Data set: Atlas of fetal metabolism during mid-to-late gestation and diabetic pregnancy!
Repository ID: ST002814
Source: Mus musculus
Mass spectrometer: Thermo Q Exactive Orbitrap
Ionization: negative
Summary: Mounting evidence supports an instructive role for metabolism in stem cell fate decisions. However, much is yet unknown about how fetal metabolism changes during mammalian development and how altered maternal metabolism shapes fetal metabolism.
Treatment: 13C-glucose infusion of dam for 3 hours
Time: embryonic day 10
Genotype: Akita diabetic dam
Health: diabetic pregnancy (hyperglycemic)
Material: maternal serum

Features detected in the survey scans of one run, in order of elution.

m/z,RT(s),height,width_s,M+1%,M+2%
214.048,411,3.3e5,15,-,-
289.079,411,3.3e5,15,-,-
96.978,411,3.1e5,24,-,-
96.943,411,3.0e5,15,-,-
245.042,411,2.1e5,35,-,-
96.957,411,2.1e5,31,-,-
282.032,411,1.8e5,15,-,-
318.008,411,1.7e5,18,-,-
236.076,411,1.6e5,21,-,-
158.032,411,1.6e5,21,-,-
196.063,411,1.6e5,28,-,-
72.942,411,1.5e5,15,-,-
236.113,411,1.4e5,15,-,-
97.003,411,1.2e5,15,-,-
206.102,411,1.2e5,18,-,-
226.011,411,1.1e5,24,-,-
306.011,411,1.0e5,28,-,-
303.001,411,1.0e5,15,-,-
220.936,411,1.0e5,18,-,-
208.985,411,1.0e5,28,-,-
98.939,411,1.0e5,12,-,-
301.002,411,9.9e4,18,-,-
273.100,411,9.7e4,18,-,-
322.099,411,9.2e4,15,-,-
216.086,411,8.8e4,18,-,-
110.897,411,8.1e4,28,-,-
96.962,411,6.7e4,18,-,-
258.037,411,6.6e4,21,-,-
382.010,411,5.3e4,12,-,-
338.061,414,2.3e5,18,-,-
218.939,414,2.3e5,21,-,-
115.002,414,1.3e5,53,-,-
150.885,414,1.1e5,28,-,-
438.145,414,1.1e5,15,-,-
98.954,414,1.1e5,21,-,-
308.050,414,1.1e5,15,-,-
304.015,414,1.0e5,28,-,-
157.013,414,1.0e5,18,-,-
70.945,414,9.5e4,15,-,-
373.075,414,9.0e4,21,-,-
189.087,414,7.4e4,39,-,-
340.058,414,7.3e4,18,-,-
161.007,414,6.4e4,40,-,-
460.165,414,5.8e4,12,-,-
189.075,414,5.5e4,24,-,-
203.066,417,4.5e5,21,-,-
71.012,417,4.4e5,9,-,-
133.050,417,3.1e5,24,-,-
215.999,417,2.5e5,15,-,-
96.994,417,2.1e5,24,-,-
275.053,417,1.9e5,24,-,-
147.039,417,1.9e5,15,-,-
221.060,417,1.6e5,18,-,-
468.151,417,1.5e5,15,-,-
351.056,417,1.2e5,18,-,-
263.998,417,1.1e5,28,-,-
152.882,417,1.1e5,28,-,-
430.154,417,8.1e4,15,-,-
102.018,417,7.2e4,28,-,-
447.029,417,7.1e4,15,-,-
132.866,417,6.7e4,34,-,-
277.050,417,6.5e4,15,-,-
185.011,417,6.3e4,12,-,-
100.969,417,5.8e4,21,-,-
96.964,417,5.0e4,28,-,-
214.989,420,4.9e5,36,17,-
215.051,420,3.8e5,24,-,-
215.008,420,2.9e5,18,-,-
215.048,420,2.9e5,39,-,-
195.018,420,2.0e5,21,-,-
195.057,420,1.8e5,15,-,-
292.103,420,1.3e5,18,-,-
144.868,420,1.1e5,28,-,-
108.900,420,1.1e5,24,-,-
288.119,420,1.0e5,18,-,-
211.972,420,1.0e5,15,-,-
328.079,420,9.2e4,12,-,-
213.970,420,8.2e4,15,-,-
96.982,420,6.6e4,37,-,-
98.991,420,6.1e4,24,-,-
96.955,420,5.4e4,24,-,-
382.102,423,3.8e5,18,-,-
375.113,423,3.5e5,21,-,-
216.069,423,3.1e5,33,-,-
403.052,423,2.8e5,18,-,-
386.108,423,2.7e5,15,-,-
115.029,423,2.6e5,12,-,-
389.118,423,2.6e5,15,-,-
261.027,423,1.8e5,15,-,-
217.005,423,1.6e5,30,-,-
376.116,423,1.6e5,15,-,-
217.011,423,1.3e5,21,-,-
146.865,423,1.1e5,28,-,-
404.083,423,1.1e5,15,-,-
99.007,423,8.3e4,24,-,-
134.893,423,6.5e4,24,-,-
142.049,423,6.3e4,27,-,-
292.071,426,4.6e5,18,-,-
216.996,426,4.4e5,39,-,-
217.018,426,4.1e5,39,-,-
214.986,426,2.5e5,24,-,-
195.040,426,2.2e5,21,-,-
403.080,426,2.2e5,21,-,-
242.079,426,1.9e5,21,-,-
103.029,426,1.9e5,18,-,-
225.053,426,1.7e5,30,-,-
320.038,426,1.6e5,12,-,-
294.068,426,1.6e5,12,-,-
220.966,426,1.5e5,42,-,-
221.018,426,1.4e5,39,-,-
322.134,426,1.1e5,18,-,-
218.127,426,8.7e4,18,-,-
340.022,426,8.2e4,12,-,-
381.132,426,7.3e4,12,-,-
402.084,426,5.8e4,12,-,-
217.020,429,4.5e5,30,-,-
163.051,429,3.8e5,12,-,-
216.941,429,3.8e5,21,-,-
318.094,429,3.7e5,21,-,-
293.009,429,3.0e5,24,-,-
280.063,429,2.0e5,18,-,-
178.989,429,1.5e5,33,-,-
233.042,429,1.4e5,36,-,-
89.000,429,1.4e5,42,-,-
353.088,429,1.2e5,12,-,-
218.076,429,1.1e5,33,-,-
295.006,429,1.1e5,15,-,-
178.070,429,7.5e4,58,-,-
196.072,429,7.4e4,15,-,-
370.094,429,6.6e4,15,-,-
215.075,432,3.8e5,36,-,-
215.054,432,3.6e5,48,-,-
217.072,432,2.9e5,21,-,-
89.032,432,2.5e5,15,-,-
343.090,432,2.2e5,18,-,-
288.084,432,2.1e5,24,-,-
171.005,432,1.8e5,18,-,-
436.157,432,1.5e5,12,-,-
297.107,432,1.4e5,12,-,-
395.094,432,1.3e5,30,-,-
193.025,432,7.9e4,42,-,-
216.983,432,7.7e4,27,-,-
154.040,432,5.5e4,12,-,-
179.087,432,5.4e4,15,-,-
100.995,432,5.0e4,15,-,-
217.061,435,3.6e5,42,-,-
216.002,435,2.6e5,30,-,-
124.018,435,2.0e5,30,-,-
113.009,435,1.9e5,15,-,-
495.161,435,1.8e5,24,-,-
201.037,435,1.4e5,30,-,-
470.112,435,1.4e5,21,-,-
217.055,435,1.3e5,24,-,-
285.074,435,1.2e5,18,-,-
315.140,435,1.2e5,18,-,-
119.068,435,1.1e5,24,-,-
462.127,438,4.1e5,18,48,-
179.046,438,3.2e5,21,-,-
298.113,438,3.1e5,33,-,-
141.015,438,2.3e5,33,-,-
407.078,438,2.2e5,15,-,-
310.114,438,2.1e5,12,-,-
277.058,438,2.1e5,15,-,-
89.020,438,2.1e5,27,-,-
91.049,438,1.5e5,15,-,-
180.086,438,1.3e5,15,-,-
359.196,438,1.1e5,21,-,-
112.015,438,1.1e5,30,-,-
239.076,438,1.1e5,30,-,-
465.136,438,7.3e4,15,-,-
261.059,438,7.3e4,21,-,-
92.042,438,6.4e4,18,-,-
104.033,441,4.7e5,30,-,-
122.043,441,4.3e5,30,-,-
179.083,441,3.4e5,30,-,-
178.992,441,3.4e5,24,-,-
371.158,441,3.0e5,27,-,-
124.012,441,2.9e5,24,-,-
179.062,441,2.7e5,24,-,-
86.031,441,2.6e5,30,-,-
72.992,441,2.5e5,36,-,-
271.003,441,2.4e5,27,-,-
90.017,441,2.3e5,30,-,-
376.134,441,2.2e5,33,-,-
100.029,441,2.0e5,33,-,-
386.144,441,1.9e5,15,-,-
112.991,441,1.7e5,30,-,-
100.996,441,1.6e5,27,-,-
268.103,441,1.6e5,15,-,-
435.137,441,1.6e5,18,-,-
487.176,441,1.5e5,24,-,-
101.035,441,1.4e5,21,-,-
119.020,441,1.4e5,21,-,-
126.026,441,1.3e5,30,-,-
341.149,441,1.3e5,15,-,-
145.048,441,1.3e5,18,-,-
153.015,441,1.3e5,33,-,-
87.035,441,1.2e5,27,-,-
71.006,441,1.2e5,21,-,-
118.999,441,1.1e5,21,-,-
